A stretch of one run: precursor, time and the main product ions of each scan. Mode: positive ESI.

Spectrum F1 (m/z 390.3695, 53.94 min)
strong (>30%): 292.2888
medium (5-30%): 152.0751 234.2519 293.2691 306.2566 318.3703 329.4027 339.4099 361.2588 373.4250

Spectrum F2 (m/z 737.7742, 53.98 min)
strong (>30%): 368.3889 369.3919 370.3955
medium (5-30%): 184.0733 362.2772 388.2935
weak (<5%): 361.2730 387.2889 639.4348 679.4724

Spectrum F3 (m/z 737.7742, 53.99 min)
strong (>30%): 368.4247 369.3918 370.3599
medium (5-30%): 376.2340
weak (<5%): 350.2397 351.2266 377.2465 388.3809 679.5244 719.5145

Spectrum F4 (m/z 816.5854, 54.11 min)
strong (>30%): 183.9859 631.6507
medium (5-30%): 550.3729 605.6283 675.6426 756.6121 757.5767
weak (<5%): 506.3989 718.5884 773.5427

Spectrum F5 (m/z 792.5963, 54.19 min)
strong (>30%): 184.0145 651.5945
medium (5-30%): 607.6596
weak (<5%): 605.6464 606.6616 652.2700

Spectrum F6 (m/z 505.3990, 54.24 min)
strong (>30%): 487.5139
medium (5-30%): 123.0805 445.4078 447.5371 449.4671 463.4615 469.5179 486.5311 488.4837 497.2508

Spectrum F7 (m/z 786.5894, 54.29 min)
strong (>30%): 184.0174
medium (5-30%): 185.0080
weak (<5%): 186.0317 504.2753 726.7572 727.6094 743.6418 768.7457

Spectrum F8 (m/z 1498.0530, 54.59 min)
strong (>30%): 732.6057 766.6445 767.6072 949.7297 950.7333
medium (5-30%): 731.7500 748.8403 780.6515 792.6487 793.6439

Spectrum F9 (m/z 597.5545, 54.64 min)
strong (>30%): 110.9612 179.1939 209.9282 272.0658 286.1056 303.7959 365.3967 482.8296 496.8492 502.5078

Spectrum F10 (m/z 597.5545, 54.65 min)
strong (>30%): 578.6734 579.5772 580.5992
medium (5-30%): 364.3842 413.4236 537.5477 539.4909 541.4319 561.5957 566.6252

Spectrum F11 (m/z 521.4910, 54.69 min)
strong (>30%): 431.4706 449.4502
medium (5-30%): 413.4607 467.4505
weak (<5%): 111.1101 125.0970 311.2743 353.3559 447.5235 503.5193

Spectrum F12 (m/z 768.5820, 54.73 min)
strong (>30%): 184.0149
medium (5-30%): 184.9747 527.4142 627.6330 708.6119 709.5923
weak (<5%): 186.0099 526.4201 585.5857 626.6982

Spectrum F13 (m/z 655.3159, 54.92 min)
strong (>30%): 281.2437 339.9540 638.1200
medium (5-30%): 263.2203 283.2116 636.5817
weak (<5%): 297.2686 369.3244 509.5396 599.4768

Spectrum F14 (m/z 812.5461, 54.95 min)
strong (>30%): 184.0074
medium (5-30%): 184.9916 207.9285 605.6627 627.6296 714.6564 725.5644 753.6015
weak (<5%): 186.0093 769.5138

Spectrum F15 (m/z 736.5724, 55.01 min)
strong (>30%): 184.0733
medium (5-30%): 185.0770 186.0777
weak (<5%): 124.9999

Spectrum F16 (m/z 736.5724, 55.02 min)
strong (>30%): 183.9909
medium (5-30%): 184.9867 185.9799
weak (<5%): 359.3405 378.3423 497.4177

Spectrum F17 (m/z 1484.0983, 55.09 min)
strong (>30%): 718.7235 742.7222 756.8166 760.7274 768.7992 907.8594
medium (5-30%): 716.7844 721.6829 766.5425 780.9449

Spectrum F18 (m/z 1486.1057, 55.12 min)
strong (>30%): 718.7554 726.6677 742.6631 744.7163 768.6939 782.7224
medium (5-30%): 667.6754 692.7836 794.6348 951.7616

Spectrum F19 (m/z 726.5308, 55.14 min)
strong (>30%): 362.2659 364.2680 365.2454 366.2476 707.6154 708.5632
medium (5-30%): 361.3024 363.2645 601.5768 667.5298

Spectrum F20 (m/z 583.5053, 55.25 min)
strong (>30%): 279.2405
medium (5-30%): 203.1305 261.3071 267.2007 269.2162 277.2012 285.1871 491.5201 509.5586 565.5450

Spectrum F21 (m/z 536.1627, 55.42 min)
strong (>30%): 149.0450 281.0514 299.0617 415.0372
medium (5-30%): 147.0658 221.0846 326.9659 341.0180 344.9766 359.0289

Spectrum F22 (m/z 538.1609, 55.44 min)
strong (>30%): 149.0450 281.0512 282.0517 283.0484 299.0616 300.0621 301.0591 417.0346
medium (5-30%): 151.0419 346.9745

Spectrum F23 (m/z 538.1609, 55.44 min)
strong (>30%): 505.1722 521.1676
medium (5-30%): 281.0609 282.0379 283.0463 504.1635 520.2982
weak (<5%): 299.0578 300.0393 301.0268

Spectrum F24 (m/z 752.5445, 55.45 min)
strong (>30%): 364.3427 365.3004 366.3023 388.3496 389.3382 391.3334 693.5797 734.6754
medium (5-30%): 387.3230 390.3308

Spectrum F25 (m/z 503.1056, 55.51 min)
strong (>30%): 149.0449 281.0513 299.0617 344.9765 415.0370
medium (5-30%): 147.0658 221.0845 326.9659 341.0180 359.0288

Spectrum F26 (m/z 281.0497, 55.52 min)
strong (>30%): 245.2136 263.2008 264.2313
medium (5-30%): 165.1121 246.1735 281.0486
weak (<5%): 149.0228 156.1263 170.1205 179.2009

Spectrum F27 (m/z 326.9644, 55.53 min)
strong (>30%): 250.9966 267.2015 308.3441 309.3667
medium (5-30%): 175.0298 280.3243 283.2906 285.2726 291.2694 310.3695

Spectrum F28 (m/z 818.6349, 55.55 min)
strong (>30%): 184.0547 759.6774 760.7082
medium (5-30%): 605.7776 633.7741
weak (<5%): 552.4814 632.7078 635.7313 677.7701 758.7686

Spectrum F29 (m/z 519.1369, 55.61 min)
strong (>30%): 149.0449 281.0513 299.0615
medium (5-30%): 147.0656 221.0845 326.9654 341.0178 344.9762 359.0279 415.0362

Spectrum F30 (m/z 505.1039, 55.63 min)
strong (>30%): 149.0449 281.0513 283.0482 299.0616 301.0595 346.9738
medium (5-30%): 147.0656 151.0417 282.0519 328.9631

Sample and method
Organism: Homo sapiens
Instrument: LTQ Orbitrap Velos
Sample: material: Calu-3 2B4 cells; method: lipidomics, positive mode; time: 18 hours; treatment: MERS-CoV expressing RFP infection
Data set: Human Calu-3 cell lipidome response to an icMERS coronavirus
